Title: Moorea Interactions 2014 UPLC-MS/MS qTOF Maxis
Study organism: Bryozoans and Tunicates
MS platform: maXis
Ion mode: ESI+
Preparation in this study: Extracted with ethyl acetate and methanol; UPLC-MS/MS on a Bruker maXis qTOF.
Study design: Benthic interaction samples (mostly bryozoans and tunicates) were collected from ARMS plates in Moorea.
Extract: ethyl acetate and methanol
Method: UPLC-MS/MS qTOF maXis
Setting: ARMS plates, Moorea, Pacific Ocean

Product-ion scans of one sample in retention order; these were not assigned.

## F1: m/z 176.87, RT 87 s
mz           abundance
-------------------------
156.86       1000
174.86       846
140.87       587
138.87       581
120.88       545
128.88       476
158.86       385
106.90       364
133.87       357
176.87       357
116.90       350
121.63       350
170.86       350
113.90       336
85.40        322
135.85       322
92.85        315
152.93       308
124.93       301
157.86       287
133.89       273
134.85       273
147.94       273
168.87       252
131.93       238
106.92       224
108.88       203
119.98       196

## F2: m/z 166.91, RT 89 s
mz           abundance
-------------------------
133.90       1000
125.40       556
125.89       485
134.40       485
152.86       475
124.89       444
127.86       434
121.95       414
138.86       394
133.69       333
134.86       333
107.89       323
108.21       293
136.89       242
135.60       192
107.69       172
133.92       131

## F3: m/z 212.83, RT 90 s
mz           abundance
-------------------------
134.40       1000
133.89       969
138.87       917
156.88       866
125.40       598
134.90       587
140.49       587
152.88       587
173.36       587
115.90       536
174.88       536
153.86       525
132.88       505
100.82       484
124.90       484
106.88       474
116.89       464
142.89       443
106.90       423
154.86       423
116.85       412
134.85       402
150.87       402
184.81       392
125.90       381
198.80       381
164.86       371
140.89       351

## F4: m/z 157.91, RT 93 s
mz           abundance
-------------------------
97.90        1000
133.90       982
134.86       827
124.89       809
115.90       573
136.89       509
152.86       473
135.86       455
116.86       436
48.96        418
116.90       400
107.39       382
120.86       373
138.87       373
157.86       364
106.89       354
145.17       354
120.85       345
60.27        336
133.99       336
88.90        300
142.90       291
147.06       282
146.83       273
119.34       191
117.38       182
139.79       118
134.90       100

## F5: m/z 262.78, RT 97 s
mz           abundance
-------------------------
234.81       1000
164.82       667
244.79       656
216.80       646
166.86       625
158.83       594
198.81       542
214.78       531
143.91       510
223.81       490
158.87       479
182.82       479
156.88       469
97.93        448
182.88       427
110.90       396
79.88        385
170.95       385
118.86       375
218.82       375
242.80       365
178.82       333
137.05       323
217.80       302
220.82       292
238.80       250
131.92       208
232.82       198

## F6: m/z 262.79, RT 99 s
mz           abundance
-------------------------
244.78       1000
135.89       347
195.80       318
242.80       312
172.94       301
224.80       301
238.03       295
97.93        278
176.89       250
194.79       250
199.80       250
226.79       250
238.76       250
231.26       233
252.77       233
241.58       227
252.80       227
193.37       205
260.97       205
137.48       199
205.01       199
238.79       193
245.78       193
246.81       193
216.81       188
75.65        176
183.87       159
209.91       159

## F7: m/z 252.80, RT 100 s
mz           abundance
-------------------------
234.80       1000
216.81       761
252.80       622
198.81       410
169.82       315
63.21        275
212.79       261
216.83       248
236.80       248
209.83       243
163.85       239
201.81       239
222.30       230
111.57       225
201.15       225
143.33       207
239.80       198
144.95       189
133.89       185
140.03       176
152.73       176
218.81       176
231.78       176
180.81       171
62.19        167
150.85       167
158.83       167
200.80       167

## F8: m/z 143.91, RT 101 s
mz           abundance
-------------------------
133.90       1000
106.90       596
124.90       508
115.90       383
144.00       312
117.01       306
97.90        290
62.74        262
115.98       246
109.93       240
114.98       240
134.87       229
84.88        224
102.89       224
95.86        219
120.89       219
134.39       219
143.89       213

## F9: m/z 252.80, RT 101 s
mz           abundance
-------------------------
234.80       1000
216.81       805
198.80       794
200.80       416
184.85       313
217.80       286
156.88       276
208.80       276
176.79       265
116.42       260
146.88       260
203.81       260
184.62       254
138.88       243
152.86       243
199.80       243
199.79       238
97.93        232
235.80       227
61.64        222
176.89       222
236.81       222
168.87       211
252.79       205
201.21       195
212.79       173
201.79       162
230.79       157

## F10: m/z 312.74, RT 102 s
mz           abundance
-------------------------
296.73       1000
294.73       875
312.73       641
276.74       578
287.75       453
258.74       414
210.75       406
158.83       391
196.30       391
274.86       391
270.77       383
272.73       383
134.86       375
178.86       367
261.75       367
239.72       359
260.72       359
177.86       328
278.73       320
232.79       312
302.94       312
258.76       297
126.92       281
252.75       273
259.73       273
277.75       273
295.75       242
246.83       234

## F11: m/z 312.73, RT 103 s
mz           abundance
-------------------------
276.74       1000
294.74       628
258.74       577
212.84       417
299.20       404
265.21       340
192.79       327
274.72       321
260.75       314
136.96       301
210.94       301
291.73       301
192.83       289
296.73       289
109.75       282
134.86       269
244.77       269
116.04       256
295.74       256
312.74       250
247.00       244
57.63        231
95.03        231
263.74       231
278.73       231
294.77       224
264.74       212
74.04        199

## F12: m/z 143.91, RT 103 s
mz           abundance
-------------------------
133.90       1000
106.89       879
88.90        667
134.40       586
72.34        525
137.04       525
115.89       515
97.89        505
115.99       495
116.86       444
141.98       444
89.40        424
134.85       424
85.69        404
124.89       404
143.99       384
99.13        313

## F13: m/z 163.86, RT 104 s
mz           abundance
-------------------------
106.90       1000
142.89       555
134.90       518
88.90        500
124.90       500
89.90        491
115.89       482
138.86       436
134.86       400
143.99       400
154.85       382
160.93       327
104.97       318
128.13       45

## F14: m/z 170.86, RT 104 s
mz           abundance
-------------------------
116.86       1000
133.90       522
134.86       522
152.86       486
170.86       281
69.48        201
134.89       197
142.91       197
88.90        193
135.98       193
147.93       193
136.87       189
59.76        181
88.70        177
134.40       177
115.90       173
135.86       173
156.87       165
145.40       157
154.70       157
52.58        141
109.89       137
124.89       137
65.86        133
162.81       129
119.00       116
136.85       112
123.01       68

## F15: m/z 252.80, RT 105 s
mz           abundance
-------------------------
234.80       1000
198.80       652
252.80       609
216.80       604
236.80       304
200.80       295
223.80       290
163.81       275
150.88       266
191.82       266
158.83       261
212.79       251
112.94       232
117.33       232
199.80       232
67.52        227
180.00       222
195.39       213
131.01       208
137.84       208
127.07       203
136.48       203
180.81       198
111.01       193
112.85       188
66.07        184
217.80       179
130.92       174

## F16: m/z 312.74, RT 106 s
mz           abundance
-------------------------
276.74       1000
294.73       945
258.73       789
219.82       430
252.24       430
296.73       406
291.72       383
259.73       375
117.00       367
224.98       359
270.74       344
281.23       344
270.70       336
295.74       336
148.97       328
224.74       320
277.74       305
286.73       305
242.77       266
278.74       266
260.73       250
267.56       242
269.12       211
299.72       203
309.21       195
188.92       172
296.88       102
130.71       70

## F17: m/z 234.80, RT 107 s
mz           abundance
-------------------------
216.80       1000
180.81       395
234.80       338
116.11       325
122.35       318
154.83       299
178.82       299
194.79       293
199.79       293
168.83       287
166.89       280
200.80       280
207.80       280
192.29       268
98.91        261
134.87       255
156.86       255
164.76       255
198.79       255
129.93       248
140.88       236
158.82       236
130.92       229
138.85       229
150.91       223
174.88       223
217.79       223
218.80       204

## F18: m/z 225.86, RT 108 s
mz           abundance
-------------------------
138.88       1000
104.89       879
174.88       685
160.59       639
154.86       500
184.85       500
166.90       491
184.86       481
68.34        435
124.33       435
129.91       426
130.87       407
182.82       407
166.85       398
139.87       380
167.98       380
118.85       370
185.85       361
181.90       352
131.85       333
100.87       306
128.10       278
194.93       278
120.88       269
134.86       269
156.88       222
176.87       194
168.87       157

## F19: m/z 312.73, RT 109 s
mz           abundance
-------------------------
276.73       1000
294.74       827
258.75       571
53.40        561
300.21       510
239.79       490
312.73       459
100.99       449
267.01       449
273.76       449
282.73       449
136.96       439
281.71       439
218.81       428
230.77       428
112.97       418
290.73       408
296.72       408
282.22       388
299.71       388
247.84       377
292.73       377
261.35       357
293.74       347
134.86       337
264.73       337
259.14       306
260.72       296

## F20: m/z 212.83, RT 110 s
mz           abundance
-------------------------
88.90        1000
142.89       806
133.90       763
106.90       468
145.86       446
135.63       410
141.87       403
155.36       403
138.88       396
124.89       388
118.95       381
116.89       374
155.87       374
174.88       367
116.86       353
172.87       345
115.90       338
134.91       338
97.90        324
104.89       324
140.87       317
91.00        309
133.93       302
98.94        288
107.39       288
128.95       288
173.37       273
194.78       273

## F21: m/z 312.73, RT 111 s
mz           abundance
-------------------------
278.74       1000
294.73       705
159.08       644
276.74       583
270.25       557
258.74       548
312.73       513
221.79       461
277.74       435
277.66       426
293.23       426
192.83       417
67.62        409
251.77       400
296.73       400
192.80       391
239.78       391
191.82       383
148.97       365
270.75       365
184.24       339
279.73       322
269.76       296
140.90       287
264.75       287
295.75       287
172.88       278
200.82       270

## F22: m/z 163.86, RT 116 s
mz           abundance
-------------------------
116.86       1000
134.86       780
143.99       637
116.90       626
134.89       615
142.90       604
89.40        539
119.22       527
124.90       494
124.81       483
152.86       483
152.45       450
72.87        428
145.00       417
154.86       406
138.86       396
106.90       374
115.99       352
133.90       352
125.08       341
134.91       264
103.01       253
125.46       242
59.20        198
144.08       176
125.98       165
144.06       154
119.61       110

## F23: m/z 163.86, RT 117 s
mz           abundance
-------------------------
124.01       1000
133.90       1000
124.90       938
142.90       804
106.90       473
132.94       473
155.97       438
115.90       375
125.40       375
152.85       357
97.93        277
116.87       241
102.89       214
163.87       188
89.27        161
113.92       125
135.85       125
152.94       98
117.13       54

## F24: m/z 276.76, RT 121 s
mz           abundance
-------------------------
198.80       1000
195.30       409
128.91       394
196.79       394
216.80       364
239.72       356
150.24       348
172.87       348
179.80       348
240.78       348
173.82       341
162.83       333
184.83       318
200.79       318
167.41       311
228.80       311
188.86       303
200.83       295
200.91       295
217.80       295
234.81       295
194.78       288
212.84       288
158.82       280
230.78       273
272.75       273
236.80       250
206.81       242

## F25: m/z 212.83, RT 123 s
mz           abundance
-------------------------
133.90       1000
174.88       480
88.90        434
124.90       362
126.35       362
154.89       355
138.36       349
184.86       349
190.87       342
120.87       335
142.89       335
115.89       316
132.94       316
168.87       316
138.88       303
106.90       290
116.90       290
152.86       290
170.86       283
97.90        270
121.87       257
168.82       237
156.87       230
212.78       197
53.10        191
125.91       191
116.87       178
102.88       171

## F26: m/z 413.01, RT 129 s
mz           abundance
-------------------------
350.66       1000
368.67       622
315.70       611
232.80       589
288.72       589
271.85       567
380.60       567
334.65       533
353.13       511
192.75       489
273.20       489
359.02       478
339.18       467
413.09       467
310.73       444
351.72       444
368.64       444
318.77       433
320.66       400
332.66       400
341.03       400
109.03       389
261.73       378
292.73       344
383.62       311
178.02       300
336.65       300
283.58       222

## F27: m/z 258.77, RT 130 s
mz           abundance
-------------------------
124.90       1000
216.80       720
185.85       610
156.88       590
218.80       540
214.89       510
136.34       480
196.83       440
101.89       430
236.79       430
180.82       410
134.87       400
235.79       400
83.76        380
199.80       380
139.91       370
220.79       310
234.80       280
200.80       260
238.81       260
138.91       100

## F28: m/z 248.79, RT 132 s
mz           abundance
-------------------------
116.86       1000
95.90        602
201.81       548
196.89       538
134.86       516
128.91       452
145.94       441
158.83       441
197.81       441
212.79       441
180.83       430
144.83       419
193.84       419
234.81       419
194.79       409
198.83       398
218.81       398
178.93       376
220.81       365
248.79       365
162.83       344
164.85       333
231.79       323
237.89       323
51.95        226
167.25       226
213.02       172
212.51       151

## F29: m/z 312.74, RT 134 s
mz           abundance
-------------------------
276.73       1000
294.73       676
296.73       658
137.02       640
282.74       532
290.72       496
258.77       469
144.54       459
212.75       423
176.87       414
231.58       414
282.22       414
227.73       406
158.83       396
246.74       387
260.72       387
261.78       387
267.23       378
210.80       342
258.73       333
136.96       324
227.89       324
204.79       288
264.28       270
263.51       252
256.74       216
260.77       207
286.73       207

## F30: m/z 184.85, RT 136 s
mz           abundance
-------------------------
133.90       1000
124.90       765
97.90        757
88.90        713
156.86       691
138.88       625
163.86       544
106.90       448
142.90       427
128.49       419
121.89       382
165.68       382
122.82       360
168.79       360
172.86       353
176.82       353
47.67        346
80.41        323
89.90        323
101.89       323
97.91        309
116.86       294
104.89       287
118.88       272
139.88       265
156.88       257
116.90       228
98.90        213

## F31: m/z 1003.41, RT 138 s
mz           abundance
-------------------------
943.42       1000
456.03       525
789.09       358
943.08       342
943.28       342
141.02       308
770.47       300
945.41       300
722.19       292
808.62       267
944.40       242
945.46       225
782.66       217
822.62       83
752.50       42

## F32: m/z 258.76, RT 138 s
mz           abundance
-------------------------
235.80       1000
223.81       626
218.80       571
221.78       571
237.79       561
106.89       549
200.80       539
256.80       527
161.78       517
93.01        505
160.93       505
254.72       505
146.87       483
253.80       461
100.93       417
122.95       417
198.79       417
216.78       396
142.43       385
110.97       374
234.80       374
107.03       363
136.83       363
202.74       352
252.79       341
134.86       319
148.89       253
158.19       176

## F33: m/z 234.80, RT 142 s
mz           abundance
-------------------------
234.80       1000
216.81       892
187.82       615
198.80       562
154.94       431
124.85       408
106.89       400
151.82       400
191.83       400
172.78       377
125.70       369
142.10       369
138.88       362
174.87       362
175.85       354
167.86       338
113.87       331
100.94       323
184.88       323
196.78       323
156.01       315
199.80       315
134.86       308
182.80       308
168.95       269
200.80       269
168.82       254
158.83       238

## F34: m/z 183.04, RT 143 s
mz           abundance
-------------------------
97.90        1000
120.88       972
133.90       713
134.90       593
142.90       528
115.90       519
125.40       519
124.90       500
171.03       481
106.90       472
107.40       472
154.89       463
163.87       463
48.76        454
124.00       435
134.86       426
134.40       417
143.90       417
172.86       417
156.88       407
156.85       380
128.86       361
136.89       361
98.91        352
170.86       352
118.87       315
146.54       287
105.01       278

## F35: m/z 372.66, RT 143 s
mz           abundance
-------------------------
354.67       1000
336.66       556
134.87       415
199.07       407
331.68       393
372.65       385
252.16       355
231.28       341
238.11       333
355.66       304
318.65       296
252.76       289
306.69       289
198.83       281
256.72       281
342.03       281
292.23       274
312.27       274
296.71       259
283.06       252
327.70       244
194.79       237
337.65       230
313.51       207
356.64       185
357.77       178
236.79       170
77.65        163

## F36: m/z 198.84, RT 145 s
mz           abundance
-------------------------
156.87       1000
174.89       654
158.87       604
174.86       598
138.86       465
176.87       421
135.86       358
192.26       340
70.42        321
170.87       314
89.86        302
116.86       296
144.84       289
164.15       283
114.89       277
157.86       277
139.86       271
134.86       239
141.91       239
68.65        233
167.85       233
150.86       226
192.86       226
122.87       214
122.22       208
103.20       201
184.97       176
153.81       151

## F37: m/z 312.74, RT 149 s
mz           abundance
-------------------------
276.73       1000
198.80       824
294.73       765
258.74       726
299.73       588
136.96       569
192.32       520
194.82       520
213.81       510
312.74       500
224.75       490
260.74       490
294.20       490
294.77       490
309.21       480
257.36       451
190.93       441
278.41       441
156.92       431
238.73       431
291.71       431
263.74       422
295.73       422
204.77       412
133.28       402
193.87       373
292.71       363
82.60        323

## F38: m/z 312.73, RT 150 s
mz           abundance
-------------------------
294.73       1000
258.74       954
259.72       806
286.73       694
276.74       639
312.73       629
152.86       556
245.72       537
115.94       472
256.78       472
158.82       444
246.75       435
93.99        426
259.75       417
291.66       398
266.19       370
245.76       352
291.21       343
210.94       333
252.79       333
76.30        315
296.73       315
169.77       306
310.99       306
236.78       296
260.73       296
295.73       296
224.44       278

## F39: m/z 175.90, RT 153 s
mz           abundance
-------------------------
138.86       1000
156.86       922
120.88       347
117.86       335
70.09        329
129.93       323
126.41       311
75.90        305
132.19       299
143.89       293
150.87       293
71.27        287
116.86       281
116.90       281
124.90       269
133.87       269
158.86       269
89.40        251
118.85       246
46.63        239
122.87       234
109.15       227
155.51       227
158.93       227
100.89       192
159.87       192
140.87       186
145.01       186

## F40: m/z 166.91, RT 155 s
mz           abundance
-------------------------
133.90       1000
116.86       636
115.90       626
142.90       565
125.40       505
65.19        485
124.90       434
118.93       424
155.88       303
110.92       101

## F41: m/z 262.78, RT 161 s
mz           abundance
-------------------------
216.80       1000
198.80       638
234.80       475
244.79       331
242.80       306
136.89       288
200.80       288
178.30       281
196.84       281
224.86       281
146.82       275
262.78       275
237.81       269
246.78       269
255.79       269
121.16       262
245.78       262
130.92       256
186.84       256
134.85       244
144.90       238
180.81       238
245.74       238
136.85       225
236.80       225
183.80       206
188.86       188
146.26       169

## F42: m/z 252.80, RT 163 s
mz           abundance
-------------------------
234.80       1000
198.80       458
216.81       438
236.81       328
232.84       276
204.82       271
164.83       260
208.80       260
149.96       240
61.00        234
151.53       234
158.86       234
250.70       224
56.24        219
156.87       219
236.83       219
252.79       219
123.76       214
158.83       214
200.79       214
182.86       208
53.45        203
176.87       203
218.81       203
153.02       193
252.82       193
121.93       188
161.92       188

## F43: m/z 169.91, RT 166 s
mz           abundance
-------------------------
152.86       1000
106.90       509
115.89       434
134.86       434
60.73        415
90.84        406
116.64       377
116.86       377
88.94        368
117.87       368
89.89        358
121.88       349
118.04       113
134.90       94

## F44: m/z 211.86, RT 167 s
mz           abundance
-------------------------
133.90       1000
145.87       657
102.19       619
134.89       619
163.86       619
106.90       609
115.89       552
124.90       552
88.90        505
89.90        505
142.90       505
154.86       486
128.16       467
120.86       457
140.87       438
173.36       438
120.88       428
166.86       428
53.62        419
151.87       409
156.87       409
164.92       409
142.85       400
134.86       390
170.85       390
122.93       381
152.86       371
154.80       371

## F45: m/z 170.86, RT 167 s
mz           abundance
-------------------------
134.86       1000
124.90       755
152.86       541
170.86       496
78.38        474
115.90       459
133.89       400
124.84       363
116.86       348
153.85       348
98.91        341
134.89       341
110.91       311
108.07       304
129.93       304
154.40       304
89.41        289
112.95       281
135.86       259
117.86       230
155.91       215
136.85       200
108.11       163
107.73       133
107.59       111
108.12       81

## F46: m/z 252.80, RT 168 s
mz           abundance
-------------------------
198.80       1000
236.80       747
216.80       675
234.80       597
199.80       409
48.62        383
174.88       338
212.85       338
200.82       325
194.79       318
200.80       312
199.84       292
212.80       292
252.79       279
138.88       273
168.82       273
235.80       273
217.79       266
252.81       266
71.41        260
108.24       260
208.80       260
170.29       253
146.83       240
120.88       234
202.31       234
252.80       234
79.12        227

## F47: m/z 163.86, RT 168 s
mz           abundance
-------------------------
124.90       1000
116.86       395
138.87       350
143.39       350
88.90        344
134.89       325
103.94       318
125.40       318
152.86       299
134.39       293
135.90       293
133.89       287
97.90        280
120.28       280
142.89       280
158.83       274
134.86       268
118.89       261
122.93       255
147.00       242
113.92       223
131.00       204
135.01       198
137.08       115
160.99       102
160.93       96
118.09       89
104.67       38

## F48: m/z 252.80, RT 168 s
mz           abundance
-------------------------
234.80       1000
216.81       690
198.81       584
155.36       521
252.79       514
216.79       465
239.79       380
201.81       373
97.91        366
133.26       366
48.87        352
186.96       352
129.21       338
115.95       324
134.86       324
64.60        317
105.01       317
236.79       317
248.79       317
235.79       303
55.73        289
180.81       289
186.82       282
200.80       275
238.76       268
89.83        260
174.88       260
178.95       260

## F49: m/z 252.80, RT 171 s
mz           abundance
-------------------------
234.80       1000
216.80       544
252.79       461
198.80       438
97.93        401
252.85       309
136.86       300
184.85       263
199.26       263
61.26        253
235.81       253
204.91       244
218.83       240
164.88       230
172.87       226
75.06        221
230.79       221
237.80       221
107.82       212
180.81       207
233.30       207
127.00       203
192.85       203
167.82       189
168.83       189
176.16       184
176.83       180
217.80       175

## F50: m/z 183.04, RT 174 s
mz           abundance
-------------------------
133.90       1000
106.90       647
138.88       523
142.90       465
116.86       424
134.86       412
173.36       382
97.90        353
164.86       353
118.86       341
130.76       335
107.39       329
107.89       306
46.08        294
124.90       294
142.99       282
174.87       265
100.87       259
115.90       253
125.41       253
117.86       247
165.85       247
182.87       241
120.89       235
176.87       235
108.87       229
172.86       218
130.88       200

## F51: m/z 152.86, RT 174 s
mz           abundance
-------------------------
134.86       1000
116.86       661
136.89       234
